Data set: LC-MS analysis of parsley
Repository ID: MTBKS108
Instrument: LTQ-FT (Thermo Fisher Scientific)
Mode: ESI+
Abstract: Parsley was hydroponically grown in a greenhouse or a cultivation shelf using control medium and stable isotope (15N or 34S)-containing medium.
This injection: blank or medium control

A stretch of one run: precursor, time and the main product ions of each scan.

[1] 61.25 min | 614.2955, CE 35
[271.2131,8]
[314.3775,11]
[385.8942,11]
[560.1519,12]
[567.5743,21]
[568.4050,12]
[592.4758,10]
[595.5771,29]
[596.2724,100]
[597.2786,11]

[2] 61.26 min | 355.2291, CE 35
[171.1039,2]
[201.2173,2]
[267.0453,2]
[313.8850,17]
[319.2725,5]
[326.3756,100]
[330.9874,2]
[331.8900,2]
[336.3660,15]
[337.3387,82]

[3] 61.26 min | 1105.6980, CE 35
[873.5160,29]
[927.6979,39]
[1047.9669,46]
[1058.2473,29]
[1068.5828,21]
[1084.9313,46]
[1086.8767,100]
[1090.3452,21]

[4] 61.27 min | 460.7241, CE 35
[309.1299,9]
[332.3740,9]
[382.7141,10]
[397.2856,24]
[414.1237,36]
[419.2380,15]
[425.1650,35]
[429.2795,9]
[442.1914,100]
[443.3524,26]

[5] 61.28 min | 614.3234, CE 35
[275.2391,11]
[462.1732,12]
[526.0399,15]
[567.9891,14]
[572.8197,19]
[591.2158,11]
[591.9379,14]
[595.4714,42]
[596.1966,49]
[597.0338,100]

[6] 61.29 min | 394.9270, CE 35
[227.1142,4]
[301.2554,3]
[335.3582,7]
[349.0522,5]
[351.4361,8]
[353.7588,6]
[359.2497,6]
[376.4397,39]
[377.3105,100]
[378.1856,4]

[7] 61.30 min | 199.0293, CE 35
[69.0058,16]
[80.9852,20]
[83.0085,41]
[95.0652,13]
[96.9518,37]
[107.1196,20]
[111.1081,15]
[121.0982,18]
[157.8925,100]
[181.1304,19]

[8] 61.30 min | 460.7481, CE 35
[258.7753,9]
[378.8427,15]
[395.1866,18]
[397.2722,12]
[414.1653,69]
[419.2358,73]
[420.0539,16]
[424.1706,20]
[442.2112,100]
[443.2396,79]

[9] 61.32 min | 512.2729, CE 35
[309.0684,30]
[373.2973,30]
[383.2158,26]
[440.8990,41]
[450.2139,29]
[471.1448,42]
[489.0207,45]
[493.6951,95]
[494.4999,100]
[495.4827,63]

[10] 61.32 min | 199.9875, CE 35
[83.0416,2]
[84.0538,2]
[97.1058,2]
[98.0793,2]
[111.1295,1]
[129.1194,1]
[154.8957,1]
[158.8671,100]
[181.0288,2]
[182.0449,3]

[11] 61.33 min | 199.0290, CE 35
[68.9474,23]
[81.0993,26]
[82.9473,43]
[93.0729,18]
[94.9509,20]
[97.0654,44]
[106.8904,28]
[121.0413,21]
[157.9547,100]
[181.1211,18]

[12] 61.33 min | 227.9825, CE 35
[99.9720,3]
[121.0998,2]
[175.1006,3]
[185.1150,4]
[186.8897,100]
[191.9465,3]
[193.2088,9]
[207.1725,9]
[210.0883,16]
[211.2008,7]
